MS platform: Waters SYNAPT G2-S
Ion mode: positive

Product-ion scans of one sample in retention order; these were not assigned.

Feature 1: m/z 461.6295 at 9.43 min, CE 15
459.3197 1039; 428.0342 2739; 423.0960 1662; 421.4436 917; 415.2610 673; 410.0212 1235;
362.3492 1835; 305.1838 1516; 299.3118 1272; 272.3402 770; 263.1184 795; 261.1270 9511;
259.2273 904; 255.8104 2176; 243.1165 2210; 159.0573 807; 136.0610 9999; 113.0572 663

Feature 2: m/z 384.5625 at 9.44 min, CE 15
373.2299 2232; 371.2060 1697; 369.2321 2411; 357.1450 4284; 346.1148 2411; 345.2083 3840;
344.1775 1697; 333.9728 9911; 323.7307 2500; 291.2286 2768; 261.1255 1697; 254.0952 5981;
238.7390 9999; 212.9410 2232; 153.0679 2053; 137.0620 2411; 136.0589 7587; 120.0362 5537

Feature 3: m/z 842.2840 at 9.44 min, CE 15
842.2943 1164; 842.2798 3112; 784.0178 601; 722.7420 1019; 669.7417 632; 632.5901 540;
417.2565 1060; 416.2692 754; 416.2594 1224; 415.2611 9999; 348.1871 693; 348.0718 1618;
348.0623 705; 313.1920 785; 272.3372 948; 261.1278 804; 159.0608 785; 136.0612 2445

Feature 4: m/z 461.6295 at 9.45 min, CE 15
428.0396 646; 428.0295 900; 411.1959 451; 330.0619 981; 313.1926 451; 307.1609 1048;
263.1281 488; 263.1206 598; 262.1337 543; 261.1243 9999; 243.1146 2134; 239.0561 442;
184.0967 791; 183.0431 561; 159.0574 506; 136.0612 9374; 132.0455 414; 99.0555 883

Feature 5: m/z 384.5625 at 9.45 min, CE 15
369.2879 2042; 356.0076 2815; 344.2243 2464; 344.1491 2112; 329.1165 3662; 302.8593 2042;
283.2456 2534; 282.2457 2605; 272.2860 2323; 159.0561 1891; 136.0625 9999; 136.0594 5473;
132.0473 2746; 107.0156 6122; 106.0012 2956; 102.0368 3027; 94.0647 3239; 90.0171 2112

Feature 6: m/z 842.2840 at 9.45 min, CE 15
842.2855 1420; 759.9474 2351; 728.3604 548; 623.3391 731; 612.1368 445; 417.2682 1673;
416.2599 1315; 415.2607 9999; 349.0676 580; 348.0793 846; 348.0689 1517; 261.1244 794;
159.0589 445; 136.0615 2104; 99.0538 493

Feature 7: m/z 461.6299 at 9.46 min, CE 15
412.2428 1494; 372.3268 1610; 360.4461 1515; 345.0399 1610; 292.2881 1799; 261.1259 9999;
254.0400 1758; 195.1693 1883; 146.9923 1852; 136.0616 5278; 134.8654 2651; 131.0371 2031;
120.1401 1968; 100.0499 1515; 96.8574 1758; 69.0049 2389; 59.9082 1704; 55.9832 2263

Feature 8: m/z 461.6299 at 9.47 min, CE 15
446.3274 927; 428.0326 4650; 415.2681 1710; 415.2068 1800; 359.8196 782; 262.1287 2121;
261.1261 9999; 244.1206 836; 243.1136 763; 214.0770 709; 184.0975 982; 167.0711 782;
166.0865 964; 161.0507 1182; 142.0856 818; 136.0615 7465; 130.0849 873; 99.0551 2895

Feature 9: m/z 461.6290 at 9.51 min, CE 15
429.0289 543; 428.2659 801; 428.0362 2578; 420.2213 762; 415.2572 918; 373.1376 879;
312.0434 762; 271.0258 527; 262.1344 2368; 262.1275 951; 261.1281 3017; 261.1208 4055;
173.0865 976; 136.0612 9999; 130.0338 957; 124.0749 703; 91.0539 602; 67.0559 1094

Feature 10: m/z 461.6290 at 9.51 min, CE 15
417.2736 561; 417.1611 617; 415.2523 561; 408.2542 729; 357.0398 598; 299.9895 804;
261.1990 729; 261.1315 3711; 261.1260 9975; 232.0934 1160; 184.0969 1664; 184.0752 785;
176.9964 636; 136.0615 9999; 133.0468 935; 119.0358 2131; 88.0233 1328; 85.1002 673

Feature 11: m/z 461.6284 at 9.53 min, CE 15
450.4673 1329; 429.0406 2175; 428.0312 3596; 366.1862 1208; 330.0545 1238; 312.0462 1601;
285.3577 3596; 262.1282 4953; 261.1396 1782; 261.1292 5170; 261.1228 5400; 254.1690 1208;
175.0516 1389; 147.0639 1238; 137.0651 3413; 136.0607 9999; 111.9691 1420; 98.9851 1268

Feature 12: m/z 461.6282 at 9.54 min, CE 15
427.1410 4377; 422.6964 1086; 332.7271 1023; 326.6987 1182; 299.9269 2588; 294.2083 2619;
261.1234 9999; 228.1594 1086; 177.9751 2109; 161.0926 1150; 136.0608 6552; 127.9997 991;
122.0659 1246; 114.0910 1278; 113.0598 1182; 97.0644 1949; 92.0241 1374; 70.0271 1758

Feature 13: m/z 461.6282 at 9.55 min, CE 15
429.0349 1427; 428.0365 5537; 419.2899 1035; 403.0166 1789; 397.0625 2042; 393.1309 811;
388.0857 1007; 385.7900 1678; 360.9434 1371; 343.0880 1566; 261.1230 9999; 259.1826 1343;
232.1269 867; 159.0610 2854; 149.0736 1007; 136.0629 9901; 99.0548 2429; 88.0200 1454

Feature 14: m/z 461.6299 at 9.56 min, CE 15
454.0368 1515; 450.9139 1699; 449.4851 2193; 433.4037 2318; 428.0327 2807; 360.3629 5595;
358.1058 1390; 339.8117 3862; 335.9198 1576; 261.1281 9901; 261.1225 6415; 254.9466 1854;
246.1125 1761; 212.1911 4204; 184.0940 1390; 172.1026 1452; 161.0488 2379; 136.0602 9999

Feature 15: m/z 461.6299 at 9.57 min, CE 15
428.1514 702; 410.0227 586; 353.7172 3794; 312.0460 867; 263.1225 2389; 262.2309 749;
261.1241 9999; 230.1711 820; 186.1300 2108; 180.0994 914; 159.0618 679; 157.0259 1194;
136.0610 2741; 134.0424 773; 132.0447 702; 88.0241 1476; 85.1041 679; 72.0443 961

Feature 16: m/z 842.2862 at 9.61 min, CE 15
842.2934 3755; 836.1863 1434; 826.6106 2317; 811.2175 6552; 781.2263 1399; 758.6909 1933;
706.9626 1996; 633.0092 1622; 457.7884 1363; 416.2615 4240; 415.2601 9999; 385.2041 1434;
359.1614 1577; 261.1265 2549; 160.8986 1479; 158.1451 2005; 140.8858 1595; 136.0610 1986

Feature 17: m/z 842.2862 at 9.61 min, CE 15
842.2950 2556; 785.5266 950; 778.5771 1377; 710.2449 844; 625.0463 863; 558.5050 902;
538.3201 1338; 517.1202 892; 479.9870 1241; 463.7351 815; 416.2669 1351; 415.2588 9999;
353.1506 1261; 348.0715 4987; 289.7121 1551; 251.9044 1504; 136.0640 912; 136.0594 1426

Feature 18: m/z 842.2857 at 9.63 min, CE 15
842.2830 1042; 840.6265 669; 786.9340 684; 654.9825 1175; 506.5419 676; 480.4092 662;
467.1059 885; 417.0639 1561; 416.2636 1870; 415.2597 9999; 385.8844 1115; 378.7466 914;
375.7227 1152; 348.0679 2773; 337.6979 662; 261.1257 1003; 244.1923 959; 136.0614 1078

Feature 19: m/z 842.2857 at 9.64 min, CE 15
842.2889 3244; 811.6887 657; 722.4500 657; 587.4014 559; 577.3275 784; 417.2679 568;
417.2552 843; 416.2651 1466; 416.2533 632; 415.2601 9999; 348.0679 2462; 313.1935 471;
261.1243 1323; 261.1097 421; 255.0857 804; 136.0616 1736; 88.0207 520; 70.0650 461

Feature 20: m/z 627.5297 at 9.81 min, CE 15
627.5325 9999; 522.8654 2278; 519.0385 1387; 510.7527 1452; 453.2993 957; 419.3233 1023;
395.3179 990; 342.3018 1749; 341.3071 6542; 341.3006 2315; 307.2442 2079; 230.2176 2376;
204.1885 1056; 177.1590 957; 152.1509 1482; 147.1202 1387; 119.0859 2507; 105.0673 1023

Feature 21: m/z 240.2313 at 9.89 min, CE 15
240.2315 9999; 216.7679 406; 198.9729 649; 184.8802 284; 184.0767 548; 183.1720 304;
175.0950 690; 164.0633 527; 160.8677 1339; 156.0537 324; 98.9777 1318; 95.0840 284;
64.9637 284

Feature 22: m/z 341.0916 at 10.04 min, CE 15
341.0939 466; 264.0587 626; 243.1157 417; 241.2356 1263; 240.2313 9999; 228.1149 645;
222.0536 591; 193.0435 467; 192.0414 2097; 124.0738 820; 98.9844 1272; 97.9992 555;
96.0814 779

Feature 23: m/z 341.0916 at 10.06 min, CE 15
264.0651 1133; 260.0708 518; 241.2354 1412; 240.2311 9999; 226.2138 1009; 192.0412 2700;
124.0745 848; 114.0372 1158

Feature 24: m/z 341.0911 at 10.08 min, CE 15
264.0670 1428; 243.1163 436; 241.2338 1283; 240.2317 9999; 222.0531 529; 192.0404 1972;
192.0349 539; 166.0870 1195; 124.0737 406

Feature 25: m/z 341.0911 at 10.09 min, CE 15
264.0621 728; 241.2357 1760; 240.2313 9999; 210.0505 655; 192.0393 1417; 166.0866 696;
124.0748 438; 67.0535 649

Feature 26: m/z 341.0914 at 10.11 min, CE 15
264.0582 588; 241.2341 1097; 240.2314 9999; 192.0406 1190; 124.0780 760; 96.0786 585

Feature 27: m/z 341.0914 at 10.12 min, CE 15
264.0602 1028; 241.2350 1191; 240.2306 9999; 192.0432 711; 124.0751 784

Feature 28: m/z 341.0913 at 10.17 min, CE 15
265.0656 472; 241.2383 1025; 241.2304 485; 240.2308 9999; 192.0405 986

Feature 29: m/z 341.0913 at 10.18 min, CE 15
241.2352 1076; 241.2308 548; 240.2313 9999; 226.2161 595; 192.0415 582

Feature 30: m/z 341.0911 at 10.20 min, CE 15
264.0665 406; 241.2364 808; 241.2298 755; 240.2320 9999; 226.2137 1534; 201.7757 423;
192.0414 1509; 144.0447 518; 124.0749 663

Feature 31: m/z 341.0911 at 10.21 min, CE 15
323.0804 480; 264.0605 926; 243.1139 519; 241.2335 970; 240.2305 9999; 192.0403 876;
166.0849 575; 124.0774 441

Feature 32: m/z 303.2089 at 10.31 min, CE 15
303.2080 6830; 299.1851 2763; 287.1175 2927; 242.2417 3659; 241.2310 8129; 226.1796 8212;
184.1747 2362; 177.0672 2436; 156.1452 2032; 154.9785 3415; 149.0744 9999; 138.1344 2032;
133.0451 4065; 131.0616 3110; 120.0488 2846; 114.0373 2191; 78.0367 2276; 72.0971 3171

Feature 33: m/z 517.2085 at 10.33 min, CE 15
517.2068 9999; 492.5675 352; 485.2045 371; 437.2458 1452; 419.2281 984; 418.2691 541;
408.2307 502; 407.2298 1996; 363.0742 326; 337.1900 371; 335.1720 795; 328.2816 378;
326.1944 704; 325.1902 6943; 308.1642 332; 269.1799 300; 261.1289 319; 187.0116 593

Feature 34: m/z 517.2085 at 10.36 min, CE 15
517.2064 9999; 469.2568 276; 458.3488 276; 439.2473 263; 438.2501 270; 437.2383 407;
428.0340 790; 419.2290 264; 407.2359 953; 407.2235 442; 363.0745 514; 326.1981 540;
326.1888 269; 325.1888 4287; 255.0910 342; 229.0980 362; 186.0933 283; 169.1028 362

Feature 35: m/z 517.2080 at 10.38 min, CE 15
517.2084 9999; 506.0168 386; 502.9509 779; 459.2524 699; 437.2487 931; 431.2251 500;
416.6969 346; 407.2302 461; 385.9010 420; 363.0779 386; 327.1919 643; 326.1921 841;
325.1927 6586; 300.7033 333; 297.1733 346; 265.0995 513; 252.0723 666; 215.2628 493

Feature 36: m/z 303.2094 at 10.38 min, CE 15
298.3500 4321; 289.1914 4567; 262.0587 3457; 261.1113 4196; 230.1578 9506; 226.1733 3086;
216.1525 2964; 204.0931 3332; 166.1635 4074; 166.1557 9999; 159.0884 2839; 155.1418 9750;
149.0747 7900; 114.0371 5185; 102.0380 5678; 95.0846 6655; 85.0463 5927; 81.0672 6791

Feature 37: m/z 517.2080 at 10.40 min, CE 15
517.2093 9999; 455.8829 252; 440.2204 420; 437.2375 879; 430.4392 549; 419.2301 465;
412.3548 317; 408.2379 342; 407.3329 284; 407.2303 1234; 326.1925 431; 325.1923 5449;
235.0716 446; 111.0855 330; 84.0830 549

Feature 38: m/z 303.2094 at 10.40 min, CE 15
264.0828 1515; 262.1898 1590; 249.0884 4318; 247.1214 5908; 241.2331 4470; 226.1773 6137;
221.0583 2197; 215.1437 1212; 193.1035 1666; 184.1672 1136; 172.1529 2575; 149.0739 9999;
145.8602 3257; 132.0491 3105; 131.0609 3029; 120.0497 4848; 115.0235 1894; 102.0382 2802

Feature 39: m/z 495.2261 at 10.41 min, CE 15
373.8144 445; 350.7368 445; 343.0876 1323; 342.0949 794; 341.0908 9999; 323.0803 1302;
265.0629 674; 264.0619 6572; 243.1149 635; 222.0562 528; 222.0514 944; 193.0459 522;
192.0414 6513; 166.0844 889; 162.8538 595; 114.0362 993; 91.0518 416; 62.9199 520

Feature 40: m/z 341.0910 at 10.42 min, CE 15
264.0619 1256; 241.2333 1192; 241.2229 404; 240.2303 9999; 222.0538 509; 192.0456 1005;
192.0398 850; 183.1731 482; 165.0320 435

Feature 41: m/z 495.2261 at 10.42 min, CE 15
342.0938 1305; 341.0911 9999; 323.0866 529; 323.0797 1533; 265.0639 879; 264.0620 6127;
243.1164 732; 222.0537 515; 222.0484 778; 210.0499 673; 192.0417 5395; 166.0856 1193;
165.0291 449; 124.0757 724; 114.0363 1110; 98.9847 678

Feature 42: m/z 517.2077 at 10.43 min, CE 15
517.2079 9999; 437.2428 557; 423.8283 195; 408.2310 263; 407.2288 1152; 385.3196 179;
381.1847 187; 335.1761 210; 329.9625 245; 327.1904 303; 326.1917 525; 325.1895 3689;
253.0997 327; 206.0235 156; 205.0248 417; 159.0545 160; 136.0625 292; 81.0449 187

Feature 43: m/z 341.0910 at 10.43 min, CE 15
244.7774 541; 241.2326 826; 240.8055 402; 240.2305 9999; 192.0388 1288; 114.0358 446;
112.0763 575

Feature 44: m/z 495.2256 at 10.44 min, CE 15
342.0938 1618; 341.0916 9999; 323.0786 1755; 265.0635 1379; 264.0617 8647; 243.1197 425;
243.1148 1175; 222.0516 1056; 210.0555 547; 210.0503 567; 209.7648 527; 193.0441 684;
192.0412 7670; 166.0889 458; 166.0838 435; 124.0740 1203; 114.0373 1438; 98.0001 678

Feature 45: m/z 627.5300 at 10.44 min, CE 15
627.5274 9999; 610.6509 413; 600.3223 448; 591.2585 672; 558.4148 396; 518.0729 471;
509.2977 367; 506.1649 511; 477.1953 436; 476.5634 505; 395.3111 377; 346.8272 373;
341.3018 4829; 203.1818 379; 147.1180 362; 119.0859 982; 118.0751 327; 93.0710 618

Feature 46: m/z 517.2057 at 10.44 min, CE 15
517.2067 9999; 438.2437 174; 437.2490 449; 437.2347 203; 419.2342 283; 413.2424 330;
408.2274 226; 407.2431 178; 407.2331 623; 363.0746 391; 351.1634 195; 326.1925 672;
325.1899 2612; 319.0772 199; 319.0087 280; 306.1063 182; 305.1192 424; 277.1086 249

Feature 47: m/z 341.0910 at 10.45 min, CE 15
338.1195 489; 264.0613 1529; 243.1195 626; 241.2336 3015; 240.2308 9999; 226.2152 420;
210.0521 621; 192.0418 2734; 141.0653 612; 124.0752 1529; 98.9837 621; 97.9999 525;
95.0491 437

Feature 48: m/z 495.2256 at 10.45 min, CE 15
342.0937 1662; 341.0922 9999; 324.0841 505; 323.0807 1867; 264.0617 7231; 243.1135 985;
222.0522 1689; 193.0453 441; 192.0404 7192; 166.0867 795; 165.0324 539; 114.0364 856;
98.9841 746; 96.0797 416

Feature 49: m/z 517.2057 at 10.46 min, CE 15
517.2074 9999; 438.2429 259; 437.2475 311; 407.2333 710; 335.1697 451; 326.1931 902;
325.1895 5239; 284.1087 297; 266.0754 216; 265.1001 259; 253.0952 312; 248.0876 264;
207.1583 326; 206.0306 326; 142.0867 264; 95.0850 235

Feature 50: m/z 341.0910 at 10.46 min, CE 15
285.7694 1082; 264.0618 1415; 244.1201 546; 241.2323 1387; 240.2314 9999; 226.2158 583;
226.0539 1295; 222.0533 481; 192.0397 2441; 164.0475 463; 113.0592 583; 96.0829 425;
95.0514 500

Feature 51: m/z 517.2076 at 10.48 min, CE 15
517.2073 9999; 443.0706 325; 438.2422 274; 437.2350 568; 419.2289 274; 414.8692 355;
408.2345 312; 407.2282 916; 373.9415 270; 373.9227 317; 335.1733 369; 328.1937 390;
326.1964 591; 325.1892 5556; 243.1173 364; 218.9847 253; 114.0373 355; 81.0321 295

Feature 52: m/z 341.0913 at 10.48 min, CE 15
323.0769 588; 269.2633 450; 267.1248 488; 265.0568 588; 264.0605 1526; 243.1173 525;
241.2348 3352; 240.2309 9999; 229.1614 575; 221.1099 675; 192.0405 4790; 183.9171 538;
172.9414 488; 113.0069 550; 98.9859 475; 96.0807 575; 95.0872 763; 81.0696 450

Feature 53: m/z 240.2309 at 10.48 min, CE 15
240.2345 9999; 212.1265 4909; 209.0185 3999; 124.0740 2727; 109.1019 7817

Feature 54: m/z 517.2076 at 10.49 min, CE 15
517.2086 9999; 439.7330 258; 438.2447 414; 437.2426 840; 419.2325 336; 409.2357 408;
407.2295 1561; 379.2430 258; 335.1739 384; 326.2006 294; 325.1875 5351; 325.1442 240;
280.8198 306; 261.1254 222; 244.0708 252; 205.0230 564; 114.0374 408; 109.1019 354

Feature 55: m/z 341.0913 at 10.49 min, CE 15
264.0615 508; 244.1230 527; 240.2304 9999; 210.0482 625; 192.0416 2197; 166.0874 1045;
145.0350 557; 130.9025 449; 113.0754 439; 102.0397 576; 81.0570 410

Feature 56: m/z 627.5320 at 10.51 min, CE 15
627.5297 9999; 604.8069 332; 509.8255 286; 477.2386 557; 396.3195 281; 392.2968 455;
342.3038 1488; 341.3027 6274; 214.1647 322; 207.9136 353; 203.1756 343; 119.0833 424;
116.8900 644; 109.1045 290; 106.0735 310; 105.0701 674; 91.0540 705; 65.0392 506

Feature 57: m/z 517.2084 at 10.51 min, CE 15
517.2072 9999; 508.3535 269; 490.1542 276; 437.2441 453; 419.2256 325; 408.2390 920;
407.2296 729; 400.2541 309; 363.0698 447; 338.8954 572; 335.1767 401; 327.1850 651;
326.1939 1268; 325.1888 3479; 288.1158 296; 283.2385 283; 258.9489 362; 258.7188 394

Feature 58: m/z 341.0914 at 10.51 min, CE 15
265.0708 581; 251.7933 632; 243.1140 478; 241.2334 2001; 240.2323 9999; 192.0427 2429;
192.0380 1598; 167.0872 568; 166.0847 632; 154.0646 607; 132.0489 671; 119.0342 710;
113.0807 516

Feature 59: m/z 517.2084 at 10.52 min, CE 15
517.2072 9999; 437.2491 669; 437.2361 800; 419.2329 780; 416.2654 269; 407.2309 604;
365.0627 231; 363.0739 538; 362.9993 593; 351.1667 511; 335.1752 456; 327.1892 579;
326.2003 259; 326.1928 296; 325.1888 2693; 282.1217 269; 132.0475 297; 106.0643 247

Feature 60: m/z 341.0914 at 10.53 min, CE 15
324.2117 1766; 267.9043 1268; 266.2895 1330; 264.0653 895; 264.0584 698; 241.2357 1642;
240.2393 1936; 240.2320 9999; 240.2268 5781; 237.9232 1268; 194.0444 1143; 192.0428 3969;
184.1107 1164; 167.0824 748; 165.0290 956; 137.9952 914; 112.0768 1808; 98.9839 1289

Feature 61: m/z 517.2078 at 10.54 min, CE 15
517.2072 9999; 457.1276 328; 438.2555 709; 437.2407 3037; 423.9769 735; 420.2377 452;
410.0271 417; 407.2299 500; 364.0779 337; 363.0670 363; 335.1751 337; 326.1968 1311;
325.1986 901; 325.1914 3569; 271.0654 496; 137.0674 470; 136.0608 638; 115.0456 505

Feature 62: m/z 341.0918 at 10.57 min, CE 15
327.2221 1022; 325.2385 991; 323.1894 495; 322.2531 774; 283.1750 495; 280.0767 743;
267.1492 898; 264.0595 991; 241.2397 539; 241.2322 2712; 240.2313 9999; 226.2157 1640;
219.8511 712; 204.0895 743; 201.0554 2043; 192.0402 1083; 154.0872 991; 124.1089 1672

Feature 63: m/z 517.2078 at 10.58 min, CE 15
517.2061 9999; 508.0133 1027; 492.7315 2157; 407.2313 1199; 328.1857 1130; 326.1921 2671;
325.1986 3401; 325.1897 5297; 261.1254 959; 243.1169 2054; 211.0744 1233; 205.9303 2329;
205.0246 925; 196.0620 1369; 193.0928 1096; 187.0104 959; 184.0948 1026; 183.9362 1301

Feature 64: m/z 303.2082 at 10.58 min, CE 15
246.1693 2273; 242.2389 1477; 241.2296 2159; 228.0743 2273; 226.1823 3298; 226.1761 1417;
217.0994 1534; 217.0871 1080; 215.1228 1761; 198.1917 2046; 183.1738 1193; 155.1406 9999;
136.0750 1136; 135.1143 1590; 121.0768 2046; 102.0369 3806; 78.0372 1463; 72.0436 2102

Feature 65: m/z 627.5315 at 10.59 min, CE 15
627.5291 9999; 605.7071 734; 396.3133 554; 395.3190 651; 342.3104 619; 341.3038 6191;
331.2246 510; 270.2352 646; 249.8206 515; 239.0678 707; 238.7712 449; 207.0319 1019;
203.1802 825; 174.8637 635; 119.0852 690; 106.0703 543; 101.8914 630; 91.0541 1688

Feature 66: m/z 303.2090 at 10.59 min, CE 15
292.9088 1135; 292.2920 1703; 273.9077 6635; 241.8992 9999; 235.1025 3581; 227.0811 1048;
226.1834 829; 226.1763 4018; 211.0506 829; 200.1966 1354; 198.1813 1005; 187.0991 873;
186.1696 786; 140.0645 961; 131.0624 1048; 120.0473 1398; 103.0422 917; 102.0379 4060

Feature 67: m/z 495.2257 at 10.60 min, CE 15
488.5101 1012; 437.2936 1103; 396.2506 828; 384.7944 956; 343.0966 754; 342.0933 1931;
341.0901 9999; 324.3444 791; 270.1294 1361; 268.7526 1103; 265.0607 1205; 264.0617 9106;
223.0580 1196; 222.0534 1463; 220.9754 846; 211.0500 680; 192.0403 2472; 93.0706 644

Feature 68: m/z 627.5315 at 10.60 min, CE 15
627.5298 9999; 581.8015 312; 343.3072 466; 342.9598 384; 342.3007 1356; 341.3020 4089;
259.2391 333; 232.0999 353; 203.1767 533; 158.1012 312; 145.1006 738; 131.0890 543;
128.0592 272; 119.0848 297; 109.1026 604; 105.0712 428; 97.1032 333; 91.0535 727

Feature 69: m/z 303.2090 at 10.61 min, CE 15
286.2072 4328; 265.2430 5224; 261.1700 5673; 241.2325 3969; 241.2271 6528; 235.8784 5971;
232.9992 7758; 226.1860 7626; 226.1770 8315; 184.1691 3562; 176.1051 2986; 149.0737 5522;
131.0617 7314; 126.0534 2685; 114.0407 9999; 102.0388 5673

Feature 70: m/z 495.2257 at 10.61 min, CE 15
478.3371 1775; 397.2464 1983; 342.0956 2424; 341.0933 9999; 323.0854 3056; 323.0795 5092;
264.0609 9071; 215.1446 2768; 210.0510 1827; 193.0456 2350; 192.0446 6469; 171.1094 2610;
166.0796 2558; 165.0320 1827; 115.0430 1671; 114.0373 2925; 75.0263 1716; 70.9944 4802

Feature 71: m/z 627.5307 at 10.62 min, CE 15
627.5310 9999; 553.6584 551; 440.3784 533; 395.3130 925; 342.3100 727; 342.2973 701;
341.3028 5151; 339.2977 815; 326.7538 729; 269.2278 1866; 187.9801 646; 143.0819 593;
133.1012 581; 123.0000 1351; 119.0831 610; 95.0858 859; 93.0699 646; 60.0670 658

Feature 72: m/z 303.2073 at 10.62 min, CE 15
283.7044 2110; 267.1745 6327; 251.8294 2018; 241.2398 2751; 241.2296 2035; 228.0934 2110;
227.7961 2110; 198.1824 5595; 155.1407 2934; 154.0891 5781; 154.0112 5414; 150.1140 3120;
141.0428 9999; 134.1640 3027; 131.0648 4231; 102.0359 7612; 95.0829 2198; 72.0439 4311

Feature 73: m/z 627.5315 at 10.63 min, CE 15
627.5303 9999; 578.2362 547; 569.1799 506; 567.3314 475; 507.0624 455; 451.8560 557;
342.3117 589; 342.3002 598; 341.3026 4719; 280.7648 536; 255.7218 496; 210.1987 541;
189.1827 470; 169.0058 720; 147.1168 619; 119.0875 741; 91.0545 864; 86.9835 649

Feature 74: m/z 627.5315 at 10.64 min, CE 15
627.5302 9999; 429.0990 253; 395.3204 428; 342.3071 563; 341.3048 3725; 293.2230 286;
245.2244 332; 203.1797 249; 159.1138 224; 157.0998 352; 133.0996 564; 119.0862 290;
105.0677 303; 103.0754 336; 94.0733 199; 93.0707 452; 91.0550 207; 79.0542 228
